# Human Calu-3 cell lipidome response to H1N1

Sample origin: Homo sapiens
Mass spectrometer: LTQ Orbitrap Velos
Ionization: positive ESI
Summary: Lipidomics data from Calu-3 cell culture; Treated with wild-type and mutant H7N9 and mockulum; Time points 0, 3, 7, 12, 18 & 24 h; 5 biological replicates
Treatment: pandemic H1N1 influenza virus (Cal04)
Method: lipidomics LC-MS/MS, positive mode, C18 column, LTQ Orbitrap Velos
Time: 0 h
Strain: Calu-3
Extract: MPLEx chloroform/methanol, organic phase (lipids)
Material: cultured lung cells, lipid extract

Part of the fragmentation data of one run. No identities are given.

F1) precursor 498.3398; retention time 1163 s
184.0707: 999
104.1057: 493
185.0743: 433
186.0750: 321
498.3355: 170
105.1089: 160
365.0160: 115
480.3281: 87
337.0209: 52
442.2135: 24
160.0581: 24
315.2765: 23
106.1093: 23
124.9981: 17
314.2728: 16
258.1073: 13
313.2696: 12

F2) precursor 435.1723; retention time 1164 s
224.9757: 999
435.1714: 674
98.9830: 285
433.1555: 208
228.9991: 183
183.0391: 113
223.9750: 97
210.9472: 95
431.1403: 44
207.9727: 33
208.9809: 32
207.1713: 32
165.0290: 30
208.9502: 28
212.9438: 27
379.1019: 22
322.9128: 15
415.1460: 14
417.1597: 12
222.9739: 12
189.1609: 11

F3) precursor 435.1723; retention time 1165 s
322.9043: 999
379.1704: 759
228.9752: 734
320.9435: 438
324.9637: 418
433.2453: 304
417.4406: 174
182.9782: 95
207.1400: 71
418.3025: 70
210.9007: 67
415.2489: 65
372.3454: 57
212.9607: 51
375.0661: 43
347.2387: 38
377.3544: 36
273.2802: 35
399.2796: 33
305.3410: 26
391.3223: 25
431.1973: 23
165.0897: 20
376.4383: 19
413.1932: 19
313.3506: 18
184.9928: 18
321.9792: 18

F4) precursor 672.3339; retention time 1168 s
655.5241: 999
654.5644: 429
617.4327: 189
637.3650: 177
613.3824: 141
444.1517: 141
663.8974: 128
616.4647: 106
636.4059: 105
591.9431: 96
612.2153: 78
620.8345: 57
630.2951: 54
494.2019: 49
657.7887: 46
605.7861: 45
607.9218: 41
401.9543: 37
455.3788: 37
640.4750: 36
587.2065: 34
456.2992: 32
391.3198: 30
574.3988: 30
631.8122: 29
419.1832: 29
614.6106: 29
570.2908: 29

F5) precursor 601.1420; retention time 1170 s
601.1401: 999
262.0471: 198
273.1764: 89
133.0843: 65
263.0476: 45
104.1059: 27
177.1099: 21
283.2607: 20
274.1788: 17
200.9031: 15
444.1591: 14
131.0033: 14
405.9676: 14
122.9321: 14
519.6671: 13
333.9584: 13
198.8056: 13
144.1003: 13
303.8551: 13
377.0137: 12
241.9671: 12
365.2282: 12
177.9285: 11

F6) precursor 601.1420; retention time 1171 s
583.4775: 999
262.0072: 410
582.5069: 346
543.3701: 256
273.1651: 191
415.4080: 147
592.1334: 141
413.1694: 133
557.7878: 108
542.5729: 106
427.2054: 97
263.1059: 96
463.3756: 95
373.0093: 93
361.9885: 93
529.3339: 88
559.3363: 87
361.2839: 78
375.1035: 69
466.3081: 66
515.9738: 62
554.6060: 60
490.4940: 57
485.3371: 56
486.8172: 54
537.2115: 54
528.4070: 54
496.5537: 50

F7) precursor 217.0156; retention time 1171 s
217.0152: 999
155.0683: 60
173.0786: 46
177.0061: 24
157.0948: 19
111.0426: 16
114.0899: 15
175.9828: 12
138.9912: 9
187.0008: 9
199.0941: 8
158.0107: 5

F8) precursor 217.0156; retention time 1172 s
157.0546: 999
199.1512: 572
175.9410: 329
173.0914: 244
155.0826: 233
175.1608: 145
200.1533: 144
111.0943: 130
147.1084: 101
158.0224: 83
129.0473: 70
114.9857: 70
135.1375: 65
185.1786: 56
171.0324: 51
101.1174: 40
161.0701: 37
181.0257: 28
99.0303: 22
183.0947: 22
173.8816: 20
189.1862: 16

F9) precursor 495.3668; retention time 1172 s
285.1695: 999
267.1595: 965
184.0707: 448
104.1056: 162
266.9986: 117
459.2401: 61
303.1793: 48
146.1427: 42
183.0653: 37
149.9595: 37
306.8958: 34

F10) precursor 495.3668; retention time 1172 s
478.3506: 999
267.1528: 919
184.0285: 280
435.1573: 80
477.3908: 45
104.1378: 43
479.0247: 38
436.2416: 25
285.1388: 19
437.3081: 17
439.3813: 15

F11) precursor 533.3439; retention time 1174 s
392.2692: 999
488.4093: 717
524.6714: 303
515.3666: 203
516.3550: 171
432.2548: 164
313.1756: 154
391.3828: 135
474.3484: 131
525.4279: 109
473.3488: 108
193.1229: 105
475.3997: 67
413.1870: 55
191.1528: 50
501.3985: 50
304.9757: 49
489.5901: 47
498.3726: 46
215.0806: 29
451.1515: 28
393.2598: 28
396.2247: 26
319.1459: 26
472.0400: 26
431.2523: 25
412.4720: 25
480.7868: 24

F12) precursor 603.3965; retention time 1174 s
459.2423: 999
104.1058: 609
518.3149: 369
95.0844: 267
109.0998: 229
135.1153: 128
265.2494: 119
121.0997: 117
97.1000: 112
273.1744: 108
123.1156: 97
146.9801: 93
486.2620: 92
545.3346: 77
149.1292: 60
247.2393: 54
111.1153: 45
93.0691: 43
427.3364: 42
153.1247: 39
137.1326: 36
499.4880: 33
397.7095: 26
182.1182: 25

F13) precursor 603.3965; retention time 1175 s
518.3298: 999
545.3414: 574
585.3588: 117
586.3809: 52
273.2363: 40
375.0255: 29
427.3741: 28
415.3990: 26
465.4758: 26
529.6051: 24
546.2872: 23
544.2855: 21
567.3529: 20
527.6372: 20
594.7912: 19
543.2952: 19
321.3516: 16
353.2687: 16
547.4420: 16
347.2582: 15
384.1374: 15
568.2952: 14
557.3439: 12
337.1695: 12
341.3047: 12
540.0684: 12
542.3904: 11
356.2766: 11

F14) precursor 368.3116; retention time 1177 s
106.0849: 999
368.3109: 450
307.2590: 165
350.3005: 54
198.0601: 46
197.0566: 35
95.0844: 17
286.1350: 15
109.0998: 12

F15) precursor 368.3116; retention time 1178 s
106.0585: 999
327.1298: 953
350.2794: 811
307.2035: 649
351.1886: 326
310.0172: 180
340.9039: 130
88.0848: 113
336.2507: 113
309.0783: 82
245.1671: 64
132.1372: 46
333.1844: 44
308.1689: 39
263.2443: 35
322.2289: 27
294.3449: 26
332.1258: 23
176.0914: 23
323.1443: 22
284.3482: 19
324.1759: 19
290.1257: 17
193.0413: 15
236.1484: 15
217.0849: 13
287.2062: 13
325.2707: 13

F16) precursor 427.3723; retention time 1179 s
111.0426: 999
129.0529: 580
115.0375: 555
101.0584: 476
313.2696: 380
95.0844: 212
109.0998: 165
189.0731: 133
239.2337: 129
123.1152: 87
171.0633: 76
147.0630: 71
97.1000: 68
269.2071: 61
137.1312: 50
257.2418: 44
367.0853: 42
409.3032: 31
165.1608: 29
125.1300: 27
229.9392: 24
92.8708: 22
193.1107: 22
335.1823: 21
380.2740: 20
367.2712: 20
172.8770: 20
353.1906: 19

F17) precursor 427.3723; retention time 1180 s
269.1597: 999
287.2353: 218
313.2556: 175
128.9485: 130
409.2839: 109
239.2228: 57
410.3085: 42
367.1853: 39
111.0268: 36
189.0808: 27
307.1029: 23
369.2481: 22
315.1760: 20
386.2066: 19
171.0642: 19
141.1495: 17
314.2140: 16
353.3807: 15
251.2791: 15
327.1981: 14
368.2383: 14
115.0209: 14
381.4662: 14
185.1371: 13
349.1809: 13
147.0440: 13
391.2329: 12
255.1320: 12

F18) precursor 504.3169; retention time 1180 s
445.2652: 999
163.0133: 763
124.9982: 465
181.0234: 303
184.0709: 276
375.1666: 231
108.0431: 229
104.1058: 168
95.0842: 101
121.0998: 89
363.2858: 82
135.1154: 80
309.2737: 78
174.1248: 75
109.0997: 74
265.2482: 69
107.0840: 55
93.0687: 49
240.0963: 42
129.0529: 36
111.1159: 35
319.1080: 31
179.8326: 30
149.1303: 26
291.0662: 22
101.8539: 22
199.9203: 22
97.0999: 22

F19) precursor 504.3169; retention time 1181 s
487.3369: 999
504.3169: 312
363.2743: 269
486.3470: 158
445.3650: 54
496.0231: 45
461.3438: 24
469.3378: 17
459.3482: 15
492.9828: 12
460.1642: 11

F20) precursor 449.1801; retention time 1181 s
243.0149: 999
117.0086: 789
147.0186: 396
165.0289: 268
117.0684: 236
417.1535: 223
213.0046: 180
361.0918: 157
449.1779: 143
255.1341: 117
179.0443: 116
149.0341: 108
409.7815: 93
353.1837: 74
210.9891: 60
371.1931: 58
197.0547: 56
387.1426: 53
215.0803: 52
193.0983: 48
273.1758: 48
97.0036: 45
91.0531: 42
159.0186: 41
323.1715: 39
331.0796: 38
358.8931: 32
211.0478: 31

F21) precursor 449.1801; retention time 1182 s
242.9896: 999
417.2194: 283
431.3610: 127
393.2314: 106
255.2114: 91
147.0604: 64
407.2031: 38
391.2284: 35
389.4179: 31
361.2510: 29
273.2001: 29
387.4323: 27
193.1799: 21
213.0331: 21
165.1139: 20
405.2214: 20
239.1245: 19
421.7105: 16
166.9803: 16
353.2646: 15
151.1316: 15
364.0300: 15
419.2744: 14
394.4613: 14
333.3346: 13
390.4684: 13
254.2343: 13
418.2717: 12

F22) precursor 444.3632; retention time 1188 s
444.3578: 999
426.2822: 169
385.2922: 157
367.3277: 116
427.3009: 77
144.9932: 65
265.2202: 54
325.3775: 37
283.2506: 35
239.0410: 34
399.3752: 31
384.0751: 30
311.1752: 24
255.1959: 23
408.3491: 19
324.1533: 17
329.1712: 16
390.3883: 15
359.0674: 15
381.1886: 14
386.2217: 14
414.1713: 14
309.3510: 13
435.2697: 13
269.1212: 12
209.1761: 11
338.3171: 11
343.3331: 10

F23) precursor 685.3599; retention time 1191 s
430.0782: 999
429.1099: 604
667.5410: 374
356.1289: 127
627.4515: 111
562.4440: 104
624.3646: 100
355.0911: 92
609.5755: 72
668.3612: 65
641.4625: 65
342.1381: 65
457.1215: 52
625.5998: 51
253.2225: 50
267.1081: 47
666.5242: 46
425.3491: 41
639.4135: 40
622.4633: 39
605.3397: 39
500.8584: 38
600.2637: 37
511.4979: 35
608.5038: 34
601.3400: 34
401.0931: 33
164.9151: 31

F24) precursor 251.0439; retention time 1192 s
233.1172: 999
175.0538: 306
223.1795: 124
205.0889: 104
195.0984: 84
191.2183: 80
123.0848: 79
215.1442: 77
207.2575: 63
189.1633: 63
149.0930: 59
209.1091: 56
187.1503: 52
233.8873: 49
117.0550: 46
177.1444: 39
173.0416: 39
197.1840: 39
139.0143: 37
154.0683: 32
135.0625: 27
193.2155: 27
217.2271: 25
137.1196: 24
179.1956: 24
147.1938: 22
155.1499: 21
153.0701: 19

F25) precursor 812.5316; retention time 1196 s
725.5306: 999
207.9975: 990
605.6493: 811
627.6367: 606
714.6486: 357
794.6499: 96
528.3159: 95
795.6227: 82
753.6615: 81
645.6056: 78
727.5762: 78
752.5682: 64
556.4489: 43
803.8014: 35
639.5320: 35
754.6575: 33
793.7458: 33
786.0325: 28
606.5295: 27
456.1237: 26
641.8625: 26
530.4810: 22
798.9120: 21
443.2411: 21
665.7213: 20
726.4285: 20
770.6417: 19
591.4673: 18

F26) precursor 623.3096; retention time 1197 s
443.2170: 999
605.2889: 153
282.9380: 79
381.2947: 38
477.3322: 37
491.4313: 26
264.9244: 18
485.4404: 16
395.1257: 16
463.3560: 13
444.1549: 12
461.3380: 11

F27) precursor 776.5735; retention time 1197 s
184.0709: 999
185.0739: 62
133.0843: 48
347.7753: 40
316.2024: 37
696.7003: 35
132.9586: 35
268.7220: 34
105.1393: 32
187.9908: 31
186.8281: 30

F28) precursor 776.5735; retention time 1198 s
591.6384: 999
758.4568: 661
759.5300: 361
517.5387: 178
740.3912: 141
660.1265: 133
768.1549: 130
548.0410: 119
184.1824: 116
713.5315: 115
702.4523: 114
522.1677: 114
719.1196: 109
392.4099: 105
750.0742: 100
509.9928: 89
644.5729: 87
293.0360: 85
717.3301: 83
774.1583: 80
612.6243: 79
705.3186: 78
700.3389: 78
620.7975: 72
448.3792: 70
493.8860: 69
398.2175: 66
527.3655: 62

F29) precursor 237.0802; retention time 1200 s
195.0335: 999
116.9666: 532
237.0808: 130
134.9769: 82
152.9872: 22
227.9223: 13

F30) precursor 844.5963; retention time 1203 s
659.6332: 999
786.3517: 120
616.4589: 83
626.3795: 79
518.4376: 78
660.7225: 63
757.4963: 60
784.5735: 53
808.5262: 47
783.2570: 43
720.5209: 38
471.2939: 38
818.4951: 28
811.8446: 27
704.0496: 26
524.3151: 26
645.2953: 23
561.2053: 23
746.7440: 23
620.1978: 21
310.1750: 19
827.3973: 19
573.0066: 19
637.6986: 19
714.4689: 19
759.8336: 18
646.3544: 17
698.0095: 16

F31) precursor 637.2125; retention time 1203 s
581.2348: 999
525.1728: 446
491.3273: 249
463.2964: 214
393.0814: 192
184.0706: 112
113.0583: 85
337.0190: 72
381.1482: 58
477.3128: 52
469.3463: 44
469.1098: 41
197.0754: 37
169.0450: 36
395.1629: 31
219.1701: 30
295.1057: 26
449.2860: 24
147.1158: 23
427.2716: 19
181.9762: 19
531.6656: 16
611.8486: 16
627.9058: 16
149.8886: 15
480.9737: 15
329.6867: 14
287.3115: 14

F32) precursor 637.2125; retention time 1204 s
581.2853: 999
491.3738: 168
463.3027: 82
619.2832: 78
620.3364: 68
525.2264: 38
628.4750: 36
477.5772: 35
436.0170: 23
409.1414: 21
505.2348: 20
427.3638: 19
582.3414: 17
578.9731: 16
538.3805: 14
499.2799: 14
450.3234: 13
241.7695: 13
551.9274: 13
381.2560: 12
517.3029: 12

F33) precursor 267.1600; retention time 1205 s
249.2555: 999
211.0324: 159
231.2027: 102
151.1105: 87
235.1750: 84
209.1247: 70
169.0778: 63
207.1087: 61
239.2177: 61
155.0348: 59
185.1494: 58
165.0816: 57
147.1236: 50
123.0720: 46
221.2065: 37
179.2288: 36
153.0129: 30
175.2000: 29
226.0846: 27
139.1129: 25
149.1545: 25
223.0470: 22
189.1816: 22
127.1656: 20
191.0848: 18
161.1349: 17
157.0701: 17
210.1880: 17

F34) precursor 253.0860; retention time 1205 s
168.9817: 999
229.9205: 735
108.9253: 428
116.9666: 299
195.0329: 248
239.9153: 201
132.9611: 176
109.0997: 174
150.9537: 169
193.0002: 151
211.0277: 149
95.0844: 141
217.1912: 108
123.1153: 100
235.2016: 98
126.9353: 85
137.1306: 79
235.1639: 59
207.2078: 57
197.1278: 54
211.9094: 53
97.1002: 50
151.1460: 46
211.1447: 44
111.1152: 43

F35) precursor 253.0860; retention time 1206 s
235.1151: 999
195.0347: 700
210.9610: 482
193.0692: 334
217.1527: 170
207.1782: 158
59.0897: 152
174.9845: 107
151.0091: 72
165.0816: 64
197.2546: 61
169.0551: 59
189.1338: 51
177.2067: 45
191.1323: 42
225.1712: 41
123.1666: 36
137.1227: 31
147.1062: 30
121.0441: 30
236.0353: 29
125.1585: 25
111.1248: 23
127.1424: 23
206.1131: 22
185.1709: 19
109.0910: 17
143.1056: 16

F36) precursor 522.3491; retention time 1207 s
184.0709: 999
104.1058: 379
522.3480: 135
504.3379: 72
339.2845: 23
258.1068: 19
124.9984: 14

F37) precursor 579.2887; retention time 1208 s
391.0060: 999
409.1119: 555
433.1479: 438
147.1147: 422
441.3494: 335
331.1250: 264
465.1726: 264
377.0849: 260
117.0084: 247
523.0983: 234
387.1883: 207
327.0345: 195
279.0133: 192
309.0253: 175
163.0129: 158
279.1105: 156
519.2960: 124
147.0184: 104
549.1486: 94
297.0258: 92
467.0373: 92
372.9940: 79
151.0137: 76
223.0491: 74
162.9118: 64
179.0454: 64
91.0531: 62
270.7202: 53

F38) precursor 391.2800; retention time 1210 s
279.1109: 999
148.9632: 881
113.0801: 299
260.9865: 247
166.9504: 212
373.2617: 86
195.1462: 21
331.2531: 14
350.2367: 12
345.2207: 11

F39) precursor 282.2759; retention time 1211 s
264.1845: 999
252.2122: 763
265.2413: 572
211.2273: 210
247.3081: 205
149.1889: 44
121.1087: 38
219.1253: 34
165.0404: 31
111.0909: 30
107.0287: 27
179.9819: 25
254.2717: 24
170.0611: 21
151.1885: 19
235.1676: 18
136.9891: 16
226.2098: 15
225.1173: 14
72.0865: 14
235.9819: 13
163.1487: 13
221.1909: 12
96.0502: 12
104.9621: 11
208.1836: 11
152.1832: 11
166.1984: 10

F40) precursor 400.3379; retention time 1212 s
341.2736: 999
382.3875: 143
300.2348: 139
239.2364: 115
311.3828: 65
299.1840: 63
256.2305: 53
85.1132: 52
383.4038: 40
255.2861: 39
340.2973: 34
128.9742: 18
199.1458: 17
342.4245: 16
271.1370: 14
344.3015: 14
283.3180: 13
257.3163: 12
354.3626: 12
273.2150: 11
281.3279: 11
250.1501: 10

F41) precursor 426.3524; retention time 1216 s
367.2640: 999
265.2909: 265
297.1831: 248
283.2620: 220
409.2857: 188
311.1640: 180
269.1360: 155
255.1227: 150
408.2821: 137
247.1524: 134
241.1640: 87
368.4110: 55
227.0135: 53
157.0433: 51
325.3051: 40
418.0089: 33
163.1095: 33
380.3307: 29
181.1738: 27
307.2353: 26
199.1346: 23
149.1284: 21
352.1905: 17
195.1411: 17
177.1969: 16
123.0481: 15
327.3872: 14
213.1254: 14

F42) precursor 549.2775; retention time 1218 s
531.2805: 999
514.3745: 649
184.0682: 564
462.2566: 503
532.1486: 495
493.1744: 477
491.3839: 477
444.2581: 363
489.4284: 229
513.4209: 223
519.1250: 215
435.3258: 208
464.3568: 197
540.6224: 165
461.3665: 147
539.6537: 143
541.3613: 128
490.3914: 125
443.2343: 120
505.4038: 118
522.5562: 113
306.8330: 110
429.2317: 108
503.5365: 95
251.0432: 89
208.0489: 84
508.2372: 84
137.1792: 77

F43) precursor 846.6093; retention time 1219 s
661.7019: 999
828.4734: 133
759.5875: 73
562.2878: 40
565.2945: 38
662.6212: 36
783.5112: 36
829.6086: 36
660.5189: 34
559.3237: 33
574.4958: 33
564.0774: 32
745.8798: 29
786.3359: 27
496.1380: 27
563.2355: 27
504.3855: 26
761.3774: 24
596.1008: 23
466.3337: 22
679.4125: 22
379.3685: 21
812.6213: 20
726.6895: 19
639.7543: 19
797.3160: 19
580.2029: 19
617.4683: 17

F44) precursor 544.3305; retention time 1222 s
485.2570: 999
104.1057: 528
544.3289: 192
146.9797: 95
339.2850: 39
488.1592: 37

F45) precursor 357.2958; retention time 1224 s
316.8537: 999
115.0375: 614
267.9639: 336
326.8490: 270
227.9225: 134
287.0027: 112
298.8445: 53
339.2267: 46
237.9162: 37
321.2585: 31
105.0326: 31
317.8566: 30
117.0680: 30
106.8654: 28
127.8605: 26
175.8065: 26

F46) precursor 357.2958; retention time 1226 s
245.0790: 999
114.9981: 412
339.2273: 292
133.0478: 185
113.1316: 140
227.1013: 88
340.2233: 71
296.8286: 57
341.0272: 43
257.2566: 40
322.1750: 33
312.3612: 29
301.0617: 29
315.2268: 26
226.2801: 26
187.1761: 24
237.0878: 24
325.2449: 23
283.1845: 20
295.2657: 19
271.1239: 18
273.2225: 18
217.0183: 16
251.1051: 16
121.1093: 14
329.2986: 13
123.0534: 12
285.2763: 12

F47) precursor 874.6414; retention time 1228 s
689.7799: 999
787.6044: 408
874.6519: 188
789.2407: 86
857.6154: 83
815.7101: 67
830.2631: 65
856.7571: 64
688.7081: 57
766.1951: 56
506.4039: 40
590.3606: 39
686.6293: 38
575.2447: 36
475.4272: 34
788.4434: 34
754.7269: 27
615.4550: 24
847.7722: 23
404.9887: 23
747.5596: 23
503.4382: 21
687.7560: 21
618.3372: 21
525.1729: 20
772.4904: 20
752.4797: 19
690.6610: 19

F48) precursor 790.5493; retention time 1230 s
605.6254: 999
773.7418: 176
591.4852: 126
745.8636: 39
727.6049: 34
606.6059: 31
700.6034: 24
721.6344: 23
670.5740: 22
730.8073: 21
772.4958: 21
530.3965: 20
703.5128: 20
485.4815: 19
600.7059: 19
717.2463: 18
672.2905: 18
732.4872: 18
702.4663: 17
691.4984: 17
435.2277: 17
184.0940: 16
337.3313: 16
644.5725: 16
769.4386: 16
265.0662: 15
461.4010: 15
680.3119: 15

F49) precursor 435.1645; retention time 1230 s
228.9996: 999
183.0393: 604
98.9832: 508
435.1649: 257
210.9473: 198
379.1024: 169
165.0292: 145
224.9760: 87
208.9507: 66
212.9442: 56
117.0087: 43
322.9118: 36
147.0188: 27
417.1538: 26
433.1558: 22
215.0806: 15
324.9104: 12
320.9141: 11

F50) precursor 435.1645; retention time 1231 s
228.9322: 999
322.8661: 955
379.0773: 822
320.9257: 347
324.8373: 324
183.0976: 114
417.3915: 93
210.9429: 70
165.0595: 34
212.9730: 31
424.1688: 30
209.0389: 26
399.2279: 26
363.2482: 17
402.9984: 17
416.4272: 16
147.1645: 14
405.1622: 14
433.1583: 14
99.0796: 14
349.8863: 14
379.9759: 13
375.2134: 12
353.2767: 12
239.0644: 11
303.1851: 11
291.2664: 10

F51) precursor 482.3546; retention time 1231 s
104.1058: 999
482.3536: 340
184.0708: 200
133.0843: 61
124.9983: 39
283.1716: 27
177.1099: 16
